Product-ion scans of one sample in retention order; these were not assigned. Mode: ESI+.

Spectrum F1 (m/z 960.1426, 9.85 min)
TOP [>70%]: 960.145. HIGH [30-70%]: 958.183. MID [10-30%]: 87.043 / 957.168 / 957.668. LOW [<10%]: 117.092 / 911.636 / 936.641 / 937.141 / 937.633.

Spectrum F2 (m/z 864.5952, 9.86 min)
TOP [>70%]: 864.598. MID [10-30%]: 533.252 / 593.278 / 860.578 / 860.923 / 861.251 / 861.591 / 861.937 / 862.130 / 862.627.

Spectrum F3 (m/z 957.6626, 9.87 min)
TOP [>70%]: 957.667. HIGH [30-70%]: 87.044 / 679.461 / 936.639 / 937.139 / 937.646 / 955.685. MID [10-30%]: 99.081 / 157.122 / 737.505.

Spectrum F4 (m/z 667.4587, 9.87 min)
TOP [>70%]: 667.456. MID [10-30%]: 117.090 / 264.268 / 665.559. LOW [<10%]: 115.079 / 175.130 / 267.176 / 282.282 / 325.210 / 665.813.

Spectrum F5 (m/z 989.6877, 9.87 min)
TOP [>70%]: 989.688. MID [10-30%]: 987.214 / 987.716. LOW [<10%]: 87.044 / 101.076 / 115.073 / 387.239 / 960.650 / 986.198 / 986.697.

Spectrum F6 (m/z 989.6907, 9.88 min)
TOP [>70%]: 989.687. MID [10-30%]: 986.194 / 987.205 / 987.711. LOW [<10%]: 175.131 / 273.182 / 679.460 / 785.528 / 961.152 / 986.711.

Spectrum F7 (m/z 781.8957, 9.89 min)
TOP [>70%]: 781.887. HIGH [30-70%]: 87.045 / 175.135 / 325.223 / 389.254 / 467.313 / 505.335 / 563.378 / 621.438 / 779.517.

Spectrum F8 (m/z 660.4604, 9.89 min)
TOP [>70%]: 657.438 / 657.772. HIGH [30-70%]: 233.173 / 658.107. MID [10-30%]: 175.134 / 186.122 / 264.270 / 389.249 / 466.804 / 658.382.

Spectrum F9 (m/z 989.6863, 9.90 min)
TOP [>70%]: 989.686. MID [10-30%]: 987.213 / 987.703. LOW [<10%]: 337.101 / 795.523 / 796.571 / 986.205 / 986.637 / 986.710 / 987.822.

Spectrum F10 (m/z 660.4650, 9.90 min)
TOP [>70%]: 657.439 / 657.776 / 658.113. HIGH [30-70%]: 175.133. MID [10-30%]: 186.124 / 331.231 / 380.237 / 496.333 / 658.439 / 658.781.

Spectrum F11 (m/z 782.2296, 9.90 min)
TOP [>70%]: 583.397 / 782.225. HIGH [30-70%]: 99.083 / 389.254 / 447.290 / 496.340 / 679.456 / 738.507 / 779.014 / 779.522.

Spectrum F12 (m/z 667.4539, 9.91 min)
TOP [>70%]: 667.455. LOW [<10%]: 117.091 / 186.125 / 215.148 / 244.168 / 267.179 / 447.291 / 665.498 / 665.568 / 665.801.

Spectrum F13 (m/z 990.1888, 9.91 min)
TOP [>70%]: 990.189. HIGH [30-70%]: 988.681. MID [10-30%]: 987.210 / 987.712. LOW [<10%]: 679.454 / 737.502 / 911.624 / 986.190 / 986.703 / 988.210.

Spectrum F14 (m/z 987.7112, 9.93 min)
TOP [>70%]: 987.713. HIGH [30-70%]: 795.544 / 986.204. MID [10-30%]: 81.031 / 99.080 / 117.091 / 621.412 / 853.586 / 854.597 / 985.232.

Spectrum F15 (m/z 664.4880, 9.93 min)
TOP [>70%]: 117.090. HIGH [30-70%]: 186.123 / 244.167 / 267.178 / 273.188 / 306.203 / 438.294 / 447.290 / 467.305 / 505.332.

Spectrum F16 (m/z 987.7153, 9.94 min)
TOP [>70%]: 987.711. MID [10-30%]: 175.134 / 389.254 / 795.545 / 911.633 / 985.236 / 986.208. LOW [<10%]: 87.045 / 679.460 / 853.585.

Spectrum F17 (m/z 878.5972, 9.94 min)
TOP [>70%]: 878.599. HIGH [30-70%]: 876.613. MID [10-30%]: 535.270 / 594.271 / 595.285 / 596.284 / 874.593 / 875.587 / 875.703 / 876.123.

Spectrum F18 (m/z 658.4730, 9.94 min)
TOP [>70%]: 99.082 / 117.091 / 247.830. HIGH [30-70%]: 81.031 / 186.126 / 248.165 / 389.249 / 467.316 / 545.368 / 621.417.

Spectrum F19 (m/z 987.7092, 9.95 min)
TOP [>70%]: 987.715. HIGH [30-70%]: 986.197. MID [10-30%]: 87.042 / 117.093 / 505.340 / 621.419 / 679.462 / 737.501 / 795.548 / 911.637.

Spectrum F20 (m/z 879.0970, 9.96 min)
TOP [>70%]: 879.102. MID [10-30%]: 595.283 / 876.120 / 876.637. LOW [<10%]: 157.124 / 596.288 / 856.101 / 874.582 / 875.578 / 877.122.

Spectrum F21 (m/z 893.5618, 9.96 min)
TOP [>70%]: 539.241. HIGH [30-70%]: 540.246 / 893.556. MID [10-30%]: 541.258 / 615.260. LOW [<10%]: 510.209 / 611.407 / 814.528 / 841.924 / 842.252.

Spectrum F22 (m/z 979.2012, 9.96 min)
TOP [>70%]: 975.163. HIGH [30-70%]: 974.668 / 975.676. MID [10-30%]: 117.092 / 175.133 / 244.168 / 302.208 / 447.298 / 679.452 / 976.179.

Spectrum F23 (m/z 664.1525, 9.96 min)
TOP [>70%]: 117.091 / 247.829 / 409.266 / 438.285 / 563.381. HIGH [30-70%]: 87.045 / 175.135 / 267.178 / 380.246 / 505.344.

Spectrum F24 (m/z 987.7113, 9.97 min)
TOP [>70%]: 987.712. HIGH [30-70%]: 986.185. MID [10-30%]: 87.043 / 117.092 / 563.376 / 737.498 / 795.544 / 853.586 / 984.733. LOW [<10%]: 99.081.

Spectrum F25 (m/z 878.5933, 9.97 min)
TOP [>70%]: 878.591. HIGH [30-70%]: 876.629. MID [10-30%]: 594.272 / 595.273 / 596.289 / 855.597 / 874.586 / 875.584 / 876.118. LOW [<10%]: 535.258.

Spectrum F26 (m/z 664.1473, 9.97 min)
TOP [>70%]: 117.092 / 389.253 / 447.294. HIGH [30-70%]: 99.080 / 175.135 / 247.832 / 305.876 / 409.265 / 438.286 / 496.828.

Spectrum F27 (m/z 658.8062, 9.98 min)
TOP [>70%]: 117.092 / 186.124 / 267.176 / 447.293. HIGH [30-70%]: 115.073 / 247.831 / 248.165 / 438.288 / 467.318 / 505.335.

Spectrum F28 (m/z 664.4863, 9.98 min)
TOP [>70%]: 99.081 / 117.091 / 175.134 / 186.124 / 233.175 / 244.167 / 409.272 / 438.288 / 447.293 / 621.418.

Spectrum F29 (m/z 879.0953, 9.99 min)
TOP [>70%]: 879.096. HIGH [30-70%]: 876.116. MID [10-30%]: 876.620 / 876.686. LOW [<10%]: 157.121 / 594.279 / 596.287 / 855.586 / 856.113 / 875.616.

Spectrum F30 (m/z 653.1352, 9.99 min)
TOP [>70%]: 337.104. MID [10-30%]: 117.092 / 338.107. LOW [<10%]: 87.043 / 99.080 / 175.132 / 195.152 / 215.154 / 389.260 / 651.533.

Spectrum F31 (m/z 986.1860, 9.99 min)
TOP [>70%]: 621.419 / 986.191. HIGH [30-70%]: 117.090 / 447.291 / 563.376 / 737.501 / 795.544 / 853.593 / 911.635 / 966.152.

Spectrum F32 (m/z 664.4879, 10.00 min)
TOP [>70%]: 117.091 / 247.830. HIGH [30-70%]: 87.043 / 186.125 / 233.177 / 267.178 / 305.872 / 438.291 / 447.292 / 621.418.

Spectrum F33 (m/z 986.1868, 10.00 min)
TOP [>70%]: 986.185. HIGH [30-70%]: 87.044 / 563.372 / 621.421 / 679.460 / 737.503 / 795.540 / 853.584 / 984.205. MID [10-30%]: 965.650.

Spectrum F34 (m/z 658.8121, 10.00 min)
TOP [>70%]: 99.080 / 117.091 / 175.134. HIGH [30-70%]: 186.124 / 215.145 / 228.815 / 438.287 / 467.311 / 496.325 / 505.341.

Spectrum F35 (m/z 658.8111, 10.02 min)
TOP [>70%]: 117.090 / 247.831 / 380.249 / 467.318. HIGH [30-70%]: 99.080 / 186.125 / 215.151 / 267.178 / 438.284 / 505.334.

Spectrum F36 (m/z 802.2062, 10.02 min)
TOP [>70%]: 800.555 / 802.201. MID [10-30%]: 81.031 / 87.043 / 101.095 / 784.219 / 799.235 / 799.533 / 799.594 / 799.631.

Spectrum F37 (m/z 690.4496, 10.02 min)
TOP [>70%]: 667.456 / 667.795 / 668.128. HIGH [30-70%]: 686.805 / 687.138. MID [10-30%]: 666.768 / 668.461 / 687.417 / 688.588 / 688.619.

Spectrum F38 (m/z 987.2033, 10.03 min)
TOP [>70%]: 987.206. MID [10-30%]: 621.417 / 795.543 / 853.581 / 965.662 / 984.716 / 985.240. LOW [<10%]: 447.293 / 679.461 / 737.506.

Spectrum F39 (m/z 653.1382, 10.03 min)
TOP [>70%]: 337.106. MID [10-30%]: 117.091 / 338.108. LOW [<10%]: 108.088 / 115.074 / 175.136 / 195.805 / 215.149 / 233.174 / 447.293.

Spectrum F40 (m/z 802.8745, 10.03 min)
TOP [>70%]: 802.882. HIGH [30-70%]: 87.044 / 799.560 / 800.558 / 800.892 / 801.226. MID [10-30%]: 81.030 / 117.089 / 337.111 / 783.864.

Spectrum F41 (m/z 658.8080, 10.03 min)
TOP [>70%]: 81.031 / 117.091 / 247.827 / 389.248 / 409.265 / 438.287 / 447.294. HIGH [30-70%]: 186.126 / 273.191 / 380.249.

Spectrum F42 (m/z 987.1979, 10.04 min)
TOP [>70%]: 987.208. HIGH [30-70%]: 87.045 / 117.090 / 679.456. MID [10-30%]: 563.380 / 621.418 / 737.506 / 795.548 / 965.664 / 966.154.

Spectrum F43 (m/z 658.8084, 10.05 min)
TOP [>70%]: 117.092 / 247.831 / 447.296. HIGH [30-70%]: 81.031 / 157.121 / 244.166 / 255.157 / 409.265 / 438.284 / 563.378.

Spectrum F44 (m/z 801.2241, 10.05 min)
TOP [>70%]: 801.228. HIGH [30-70%]: 87.045 / 145.091 / 783.558 / 787.539 / 797.569 / 798.894 / 799.473 / 799.531 / 799.593.

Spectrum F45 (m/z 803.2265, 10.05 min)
TOP [>70%]: 803.217. HIGH [30-70%]: 801.223 / 801.557. MID [10-30%]: 87.045 / 257.166 / 783.541 / 783.881 / 799.233 / 800.555 / 800.858.

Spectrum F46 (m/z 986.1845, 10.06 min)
TOP [>70%]: 986.180. MID [10-30%]: 87.044 / 175.133 / 563.381 / 679.470 / 737.501 / 795.547 / 965.647 / 966.162 / 983.716.

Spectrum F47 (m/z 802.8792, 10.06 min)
TOP [>70%]: 802.880. HIGH [30-70%]: 800.886 / 801.220. MID [10-30%]: 87.043 / 337.105 / 371.246 / 783.856 / 799.903 / 800.527 / 800.562.

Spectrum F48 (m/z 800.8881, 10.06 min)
TOP [>70%]: 87.045 / 800.892. HIGH [30-70%]: 799.223. MID [10-30%]: 101.072 / 175.136 / 233.178 / 337.099 / 475.286 / 783.538 / 797.568.

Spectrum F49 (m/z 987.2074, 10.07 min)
TOP [>70%]: 987.208. MID [10-30%]: 87.044 / 175.133 / 563.377 / 621.418 / 679.458 / 795.552. LOW [<10%]: 737.506 / 966.164 / 966.661.

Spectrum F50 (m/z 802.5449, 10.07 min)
TOP [>70%]: 802.543. HIGH [30-70%]: 800.892. MID [10-30%]: 87.044 / 798.905 / 799.567 / 800.559. LOW [<10%]: 203.128 / 783.885 / 798.664 / 799.221.

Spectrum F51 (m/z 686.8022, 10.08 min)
TOP [>70%]: 686.803. MID [10-30%]: 667.456 / 667.795 / 668.130. LOW [<10%]: 101.073 / 247.827 / 371.239 / 684.486 / 684.823 / 685.151.

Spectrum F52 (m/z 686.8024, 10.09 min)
TOP [>70%]: 686.807. MID [10-30%]: 667.444 / 667.787 / 684.475. LOW [<10%]: 159.118 / 267.178 / 305.883 / 389.263 / 668.454 / 684.812.

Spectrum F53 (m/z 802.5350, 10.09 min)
TOP [>70%]: 802.542. MID [10-30%]: 87.043 / 800.547 / 800.889. LOW [<10%]: 200.121 / 229.141 / 261.173 / 783.531 / 799.229 / 799.588.

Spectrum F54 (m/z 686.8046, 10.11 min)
TOP [>70%]: 686.800. MID [10-30%]: 667.453 / 667.795 / 668.125 / 683.393. LOW [<10%]: 117.095 / 157.124 / 267.177 / 458.806 / 684.492.

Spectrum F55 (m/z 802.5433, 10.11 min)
TOP [>70%]: 802.542. HIGH [30-70%]: 800.556 / 800.894. MID [10-30%]: 87.043 / 800.497. LOW [<10%]: 117.093 / 200.126 / 487.313 / 795.547 / 798.866.

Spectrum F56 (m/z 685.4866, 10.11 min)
TOP [>70%]: 117.089 / 244.165 / 247.159 / 247.832 / 619.415 / 667.793. HIGH [30-70%]: 87.044 / 467.315 / 667.451 / 685.490.

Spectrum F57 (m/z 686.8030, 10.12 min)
TOP [>70%]: 686.800. MID [10-30%]: 685.148. LOW [<10%]: 87.044 / 305.872 / 325.213 / 667.449 / 667.790 / 668.147 / 684.479 / 684.803.

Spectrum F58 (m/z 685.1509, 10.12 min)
TOP [>70%]: 117.091. HIGH [30-70%]: 99.079 / 115.077 / 233.175 / 271.157 / 337.100 / 505.332 / 667.460 / 668.136 / 683.509.

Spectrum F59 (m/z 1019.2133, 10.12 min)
TOP [>70%]: 1019.207. HIGH [30-70%]: 1017.693. MID [10-30%]: 989.688 / 1015.221 / 1015.704 / 1016.237 / 1016.724. LOW [<10%]: 117.090 / 990.174 / 1017.245.

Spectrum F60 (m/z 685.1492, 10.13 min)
TOP [>70%]: 117.091 / 389.254. HIGH [30-70%]: 215.140 / 273.188 / 409.258 / 438.289 / 447.291 / 661.448 / 679.806 / 685.151.

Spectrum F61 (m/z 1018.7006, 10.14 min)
TOP [>70%]: 1018.709. MID [10-30%]: 1015.709 / 1016.223 / 1016.737. LOW [<10%]: 909.610 / 911.627 / 931.123 / 989.684 / 990.183 / 1015.215.

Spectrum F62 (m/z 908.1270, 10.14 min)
TOP [>70%]: 908.119. HIGH [30-70%]: 905.136 / 906.151. MID [10-30%]: 99.084 / 885.117 / 903.612 / 904.124 / 904.628 / 905.637 / 906.626.

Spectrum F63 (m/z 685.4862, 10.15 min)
TOP [>70%]: 685.482. HIGH [30-70%]: 87.044 / 99.080 / 117.090 / 175.134 / 186.125 / 200.123 / 244.167 / 267.177 / 306.204.

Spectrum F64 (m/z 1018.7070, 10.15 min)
TOP [>70%]: 1018.709. MID [10-30%]: 1015.222 / 1015.701 / 1016.213 / 1016.253 / 1016.727. LOW [<10%]: 87.036 / 87.043 / 931.116 / 989.700.

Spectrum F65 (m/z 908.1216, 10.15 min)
TOP [>70%]: 908.122. MID [10-30%]: 863.575 / 905.140 / 905.623 / 906.141. LOW [<10%]: 101.071 / 157.121 / 264.185 / 864.575 / 905.718.

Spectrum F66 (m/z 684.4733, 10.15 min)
TOP [>70%]: 117.090. HIGH [30-70%]: 81.031 / 87.045 / 186.127 / 305.868 / 339.107 / 366.142 / 621.434 / 679.469 / 684.475.

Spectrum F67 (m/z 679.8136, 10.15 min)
TOP [>70%]: 365.137. HIGH [30-70%]: 337.104 / 366.141 / 677.121 / 677.404. MID [10-30%]: 87.045 / 117.089 / 338.105 / 676.786 / 677.458.

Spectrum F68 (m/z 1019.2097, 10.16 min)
TOP [>70%]: 1019.211. HIGH [30-70%]: 1017.689. MID [10-30%]: 1015.210 / 1015.720 / 1016.228 / 1016.735 / 1017.227. LOW [<10%]: 117.092 / 175.132 / 679.475.

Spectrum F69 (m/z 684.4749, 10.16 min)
TOP [>70%]: 81.032 / 87.044 / 117.091 / 175.133 / 247.828 / 325.222. HIGH [30-70%]: 233.176 / 267.181 / 305.873 / 621.422.

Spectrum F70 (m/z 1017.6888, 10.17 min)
TOP [>70%]: 1017.689. MID [10-30%]: 737.492 / 1015.218 / 1015.712. LOW [<10%]: 87.042 / 117.087 / 563.371 / 932.143 / 994.680 / 995.184.

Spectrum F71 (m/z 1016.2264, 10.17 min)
TOP [>70%]: 1016.226. HIGH [30-70%]: 87.042. MID [10-30%]: 175.130 / 331.207 / 563.379 / 795.535 / 854.606 / 969.660 / 1013.287 / 1013.755.

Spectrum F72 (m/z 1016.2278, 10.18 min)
TOP [>70%]: 1016.230. MID [10-30%]: 87.046 / 291.223 / 505.340 / 621.416 / 679.457 / 912.623 / 994.686 / 1013.233 / 1013.748.

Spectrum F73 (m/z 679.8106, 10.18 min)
TOP [>70%]: 365.135. HIGH [30-70%]: 337.106. MID [10-30%]: 87.046 / 117.090 / 338.111 / 366.140 / 676.789 / 677.122 / 677.402 / 677.454.

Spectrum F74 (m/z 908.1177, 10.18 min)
TOP [>70%]: 908.126. MID [10-30%]: 885.114 / 905.154 / 905.634 / 906.138. LOW [<10%]: 157.125 / 863.571 / 884.613 / 885.657 / 904.617.

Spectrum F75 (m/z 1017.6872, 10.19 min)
TOP [>70%]: 1017.687. HIGH [30-70%]: 1015.205 / 1015.714. LOW [<10%]: 87.042 / 117.093 / 157.125 / 621.416 / 679.468 / 994.676 / 995.701.

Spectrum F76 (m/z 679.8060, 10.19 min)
TOP [>70%]: 365.138. HIGH [30-70%]: 337.104. MID [10-30%]: 366.140 / 677.129 / 677.409. LOW [<10%]: 87.043 / 186.127 / 338.105 / 438.293 / 676.787.

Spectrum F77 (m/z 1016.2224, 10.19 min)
TOP [>70%]: 1016.223. HIGH [30-70%]: 87.044 / 995.183. MID [10-30%]: 203.127 / 505.326 / 679.457 / 737.509 / 795.561 / 854.591 / 1014.250.

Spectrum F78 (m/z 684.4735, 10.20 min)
TOP [>70%]: 87.044 / 117.090. HIGH [30-70%]: 99.080 / 175.133 / 186.125 / 244.169 / 344.903 / 389.255 / 561.359 / 679.459.

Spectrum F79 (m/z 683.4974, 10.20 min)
TOP [>70%]: 81.031 / 117.093 / 365.137. HIGH [30-70%]: 87.045 / 175.133 / 267.180 / 337.108 / 338.106 / 366.138 / 679.466.

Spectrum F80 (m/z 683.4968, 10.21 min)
TOP [>70%]: 87.043 / 117.091 / 175.131 / 365.135 / 366.142 / 563.372 / 679.464. HIGH [30-70%]: 186.123 / 247.832 / 267.177.

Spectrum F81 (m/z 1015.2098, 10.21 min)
TOP [>70%]: 1015.203. HIGH [30-70%]: 679.464. MID [10-30%]: 81.032 / 117.090 / 679.507 / 737.503 / 911.639 / 994.665 / 995.175 / 995.724.

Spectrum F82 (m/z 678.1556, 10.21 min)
TOP [>70%]: 365.135. HIGH [30-70%]: 337.106. MID [10-30%]: 117.092 / 366.136. LOW [<10%]: 81.031 / 87.043 / 115.076 / 175.133 / 447.294 / 467.310.

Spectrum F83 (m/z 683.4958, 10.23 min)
TOP [>70%]: 81.031 / 87.044 / 117.091 / 365.138. HIGH [30-70%]: 366.143 / 389.250 / 447.291 / 505.333 / 621.419 / 679.458.

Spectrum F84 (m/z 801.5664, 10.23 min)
TOP [>70%]: 87.043 / 801.568. HIGH [30-70%]: 229.138 / 320.277 / 795.548 / 798.893 / 799.229 / 799.578 / 799.642 / 800.042.

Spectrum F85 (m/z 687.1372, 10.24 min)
TOP [>70%]: 687.138. HIGH [30-70%]: 685.436. LOW [<10%]: 99.081 / 117.090 / 186.125 / 267.180 / 447.295 / 679.464 / 684.802 / 685.146.

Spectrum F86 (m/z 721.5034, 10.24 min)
TOP [>70%]: 685.437. MID [10-30%]: 495.266 / 663.454 / 686.437 / 721.500. LOW [<10%]: 383.138 / 419.258 / 551.333 / 664.466 / 675.491.

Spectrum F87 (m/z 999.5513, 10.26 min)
TOP [>70%]: 337.105. MID [10-30%]: 338.107 / 685.437. LOW [<10%]: 686.437.

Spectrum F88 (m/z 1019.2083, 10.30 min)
TOP [>70%]: 1019.211. MID [10-30%]: 1016.230 / 1016.734 / 1017.688. LOW [<10%]: 87.045 / 737.507 / 995.189 / 1015.198 / 1015.701 / 1017.234.

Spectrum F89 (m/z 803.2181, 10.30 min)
TOP [>70%]: 803.220. MID [10-30%]: 801.230 / 801.571. LOW [<10%]: 157.122 / 389.260 / 505.322 / 525.856 / 800.546 / 800.881 / 801.618.

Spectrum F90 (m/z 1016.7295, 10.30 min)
TOP [>70%]: 1016.737. HIGH [30-70%]: 1015.201. MID [10-30%]: 87.043 / 447.290 / 737.499 / 795.544 / 853.581 / 911.630 / 969.665 / 994.680.

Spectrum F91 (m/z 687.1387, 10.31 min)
TOP [>70%]: 687.139. HIGH [30-70%]: 685.436. LOW [<10%]: 99.080 / 117.091 / 215.146 / 305.873 / 409.267 / 621.419 / 679.469 / 685.151.

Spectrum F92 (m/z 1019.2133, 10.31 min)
TOP [>70%]: 1019.210. MID [10-30%]: 1016.733 / 1017.682. LOW [<10%]: 505.338 / 621.421 / 737.507 / 1015.198 / 1015.712 / 1016.232 / 1017.237.

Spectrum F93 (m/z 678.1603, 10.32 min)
TOP [>70%]: 365.136. HIGH [30-70%]: 337.104. MID [10-30%]: 99.080 / 117.091 / 186.125 / 267.172 / 366.139 / 495.268 / 551.328 / 663.459.

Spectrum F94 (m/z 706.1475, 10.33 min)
TOP [>70%]: 365.136. HIGH [30-70%]: 686.806 / 687.142 / 706.148. MID [10-30%]: 337.104 / 366.141 / 687.478. LOW [<10%]: 175.133 / 704.148 / 704.475.

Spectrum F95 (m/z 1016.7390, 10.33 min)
TOP [>70%]: 679.461. HIGH [30-70%]: 87.043 / 331.218 / 447.294 / 505.337 / 563.378 / 795.549 / 969.648 / 1014.275 / 1015.216.

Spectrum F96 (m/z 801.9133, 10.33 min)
TOP [>70%]: 801.917. HIGH [30-70%]: 87.043 / 99.081 / 331.220 / 389.255 / 496.328 / 641.437 / 799.590. MID [10-30%]: 117.091 / 687.805.

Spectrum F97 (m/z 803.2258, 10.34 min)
TOP [>70%]: 803.223. MID [10-30%]: 801.572. LOW [<10%]: 81.031 / 87.044 / 496.327 / 496.832 / 799.583 / 800.559 / 800.874 / 801.232.

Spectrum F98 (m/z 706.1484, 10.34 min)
TOP [>70%]: 365.136. HIGH [30-70%]: 686.801 / 687.138 / 706.147. MID [10-30%]: 366.138 / 687.478 / 703.819 / 704.172 / 704.494. LOW [<10%]: 679.457.

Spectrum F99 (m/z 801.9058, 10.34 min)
TOP [>70%]: 801.896. HIGH [30-70%]: 99.080 / 115.074 / 438.285 / 447.289 / 467.312 / 612.414 / 795.537 / 799.541. MID [10-30%]: 687.108.

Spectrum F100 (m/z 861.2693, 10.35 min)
TOP [>70%]: 861.267. MID [10-30%]: 802.907 / 803.221 / 803.555 / 858.681 / 859.275 / 859.612. LOW [<10%]: 99.083 / 496.326 / 496.829.

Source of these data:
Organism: Homo sapiens
MS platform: maXis
Material: feces
Dataset: Danone fermentation study
